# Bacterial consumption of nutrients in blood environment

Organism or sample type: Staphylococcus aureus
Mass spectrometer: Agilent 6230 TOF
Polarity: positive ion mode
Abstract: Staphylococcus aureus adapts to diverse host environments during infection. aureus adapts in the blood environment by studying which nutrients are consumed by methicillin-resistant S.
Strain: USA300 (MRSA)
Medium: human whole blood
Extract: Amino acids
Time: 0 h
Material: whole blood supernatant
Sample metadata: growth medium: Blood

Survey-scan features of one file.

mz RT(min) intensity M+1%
84.995 20.33 1.6e4 -
182.992 20.33 1.6e4 -
248.092 20.33 1.3e4 -
204.023 20.33 8.8e3 -
232.151 20.33 8.6e3 -
281.132 20.35 1.2e4 -
262.092 20.37 1.3e4 -
325.159 20.37 8.0e3 -
127.044 20.38 3.9e4 -
149.580 20.38 1.3e4 -
315.024 20.38 8.1e3 -
241.097 20.40 3.5e4 -
293.134 20.40 2.3e4 -
279.122 20.40 1.3e4 -
172.085 20.40 8.8e3 -
254.111 20.40 8.5e3 -
277.114 20.42 1.1e4 -
219.137 20.42 8.0e3 -
212.103 20.43 8.6e3 -
232.107 20.45 1.7e4 -
276.090 20.45 9.6e3 -
252.988 20.45 8.5e3 -
273.085 20.47 9.5e3 -
296.155 20.47 8.6e3 -
266.109 20.47 8.2e3 -
127.032 20.50 4.2e4 -
112.554 20.50 1.5e4 -
285.113 20.50 1.4e4 -
287.090 20.50 1.3e4 -
323.155 20.50 9.2e3 -
302.971 20.50 9.1e3 -
325.155 20.50 7.7e3 -
254.115 20.52 1.0e4 -
104.060 20.52 8.6e3 -
281.137 20.53 1.1e4 -
327.075 20.53 1.1e4 -
327.143 20.55 1.1e4 -
268.127 20.55 9.2e3 -
216.086 20.55 8.7e3 -
254.112 20.55 8.6e3 -
272.968 20.55 8.0e3 -
215.115 20.57 2.3e4 -
199.086 20.57 1.1e4 -
352.953 20.57 8.5e3 -
224.111 20.57 7.8e3 -
248.088 20.58 1.3e4 -
312.151 20.58 9.7e3 -
146.575 20.60 7.9e3 -
223.102 20.63 2.1e4 -
280.159 20.63 1.1e4 -
277.126 20.63 9.8e3 -
246.122 20.65 1.4e4 -
127.044 20.67 3.9e4 -
337.056 20.67 1.0e4 -
142.068 20.68 1.1e4 -
273.085 20.70 9.5e3 -
321.025 20.70 7.7e3 -
278.214 20.72 1.7e4 -
297.152 20.72 1.3e4 -
203.059 20.73 2.0e4 -
200.006 20.73 1.6e4 -
170.076 20.75 1.5e4 -
240.125 20.75 1.0e4 -
294.012 20.75 8.6e3 -
252.989 20.75 8.2e3 -
270.113 20.77 1.6e4 -
216.092 20.77 8.9e3 -
323.160 20.78 9.1e3 -
327.076 20.80 1.1e4 -
219.128 20.80 8.4e3 -
232.151 20.83 9.0e3 -
276.087 20.83 8.6e3 -
171.090 20.85 1.9e4 -
327.145 20.85 1.2e4 -
115.552 20.85 8.0e3 -
229.118 20.87 2.2e4 -
205.059 20.87 1.7e4 -
285.113 20.87 1.5e4 -
234.113 20.92 1.6e4 -
305.117 20.92 1.2e4 -
273.076 20.92 9.1e3 -
266.109 20.92 8.4e3 -
278.214 20.93 1.7e4 -
235.110 20.95 1.4e4 -
287.092 20.95 1.3e4 -
248.086 20.95 1.3e4 -
297.155 20.95 1.3e4 -
236.116 20.95 1.0e4 -
302.972 20.95 9.1e3 -
159.007 20.97 1.6e4 -
329.158 20.97 8.3e3 -
279.124 20.98 1.3e4 -
219.055 20.98 9.6e3 -
254.112 20.98 9.0e3 -
315.031 20.98 8.8e3 -
104.061 20.98 7.8e3 -
296.158 21.00 1.0e4 -
228.098 21.02 2.9e4 -
291.103 21.02 1.2e4 -
337.050 21.02 1.0e4 -
127.044 21.03 3.9e4 -
322.184 21.03 1.8e4 -
307.127 21.05 1.3e4 -
144.119 21.07 2.0e4 -
192.079 21.07 1.2e4 -
171.087 21.08 1.7e4 -
305.114 21.08 1.3e4 -
276.088 21.10 8.4e3 -
200.006 21.12 1.6e4 -
170.074 21.12 1.4e4 -
313.999 21.12 1.2e4 -
142.068 21.12 1.1e4 -
195.097 21.13 3.6e4 -
158.084 21.13 1.1e4 -
323.161 21.13 9.2e3 -
113.046 21.15 9.5e3 -
337.056 21.15 8.8e3 -
147.001 21.15 7.7e3 -
203.063 21.17 2.1e4 -
213.109 21.17 1.8e4 -
199.086 21.17 1.1e4 -
280.155 21.17 9.4e3 -
315.025 21.17 9.2e3 -
235.117 21.18 1.3e4 -
285.115 21.22 1.4e4 -
189.060 21.22 8.6e3 -
322.188 21.23 1.8e4 -
159.006 21.27 1.6e4 -
236.109 21.27 1.1e4 -
337.048 21.27 9.4e3 -
296.154 21.28 8.2e3 -
278.203 21.32 1.9e4 -
270.115 21.32 1.5e4 -
279.128 21.32 1.3e4 -
287.089 21.33 1.3e4 -
288.113 21.33 1.3e4 -
127.032 21.35 4.0e4 -
254.117 21.35 9.1e3 -
235.109 21.37 1.4e4 -
246.123 21.37 1.3e4 -
327.128 21.37 1.2e4 -
167.076 21.38 1.9e4 -
313.999 21.38 1.1e4 -
276.094 21.38 9.1e3 -
302.973 21.38 8.6e3 -
295.206 21.40 2.2e4 -
200.053 21.40 1.2e4 -
277.131 21.40 1.1e4 -
315.030 21.40 9.9e3 -
352.955 21.40 9.6e3 -
176.043 21.43 1.0e4 -
240.124 21.43 9.7e3 -
321.027 21.43 8.5e3 -
278.214 21.45 1.7e4 -
305.120 21.45 1.2e4 -
232.102 21.47 1.5e4 -
204.023 21.47 8.0e3 -
219.137 21.48 8.2e3 -
127.044 21.50 3.9e4 -
200.027 21.50 1.4e4 -
172.088 21.50 1.1e4 -
256.119 21.50 7.9e3 -
293.135 21.52 2.5e4 -
113.050 21.52 8.9e3 -
147.002 21.53 7.8e3 -
203.062 21.55 2.0e4 -
277.125 21.55 1.1e4 -
236.110 21.55 1.0e4 -
325.161 21.55 8.5e3 -
150.123 21.57 1.2e4 -
327.075 21.57 1.0e4 -
315.024 21.57 8.5e3 -
297.154 21.58 1.1e4 -
399.244 21.58 8.7e3 -
224.104 21.58 8.3e3 -
189.066 21.58 7.7e3 -
248.089 21.60 1.3e4 -
291.105 21.60 1.0e4 -
276.087 21.62 1.0e4 -
337.050 21.62 9.3e3 -
171.089 21.65 2.0e4 -
235.111 21.65 1.3e4 -
262.095 21.65 1.3e4 -
323.159 21.65 9.6e3 -
212.102 21.65 8.9e3 -
232.151 21.65 8.6e3 -
172.090 21.67 9.7e3 -
319.137 21.68 8.4e3 -
200.006 21.72 1.5e4 -
280.159 21.72 1.2e4 -
233.082 21.73 1.5e4 -
189.059 21.73 8.0e3 -
270.115 21.75 1.2e4 -
199.081 21.75 1.1e4 -
254.114 21.75 9.7e3 -
176.042 21.75 9.7e3 -
249.107 21.77 2.4e4 -
266.109 21.77 8.3e3 -
279.126 21.78 1.4e4 -
142.067 21.78 1.1e4 -
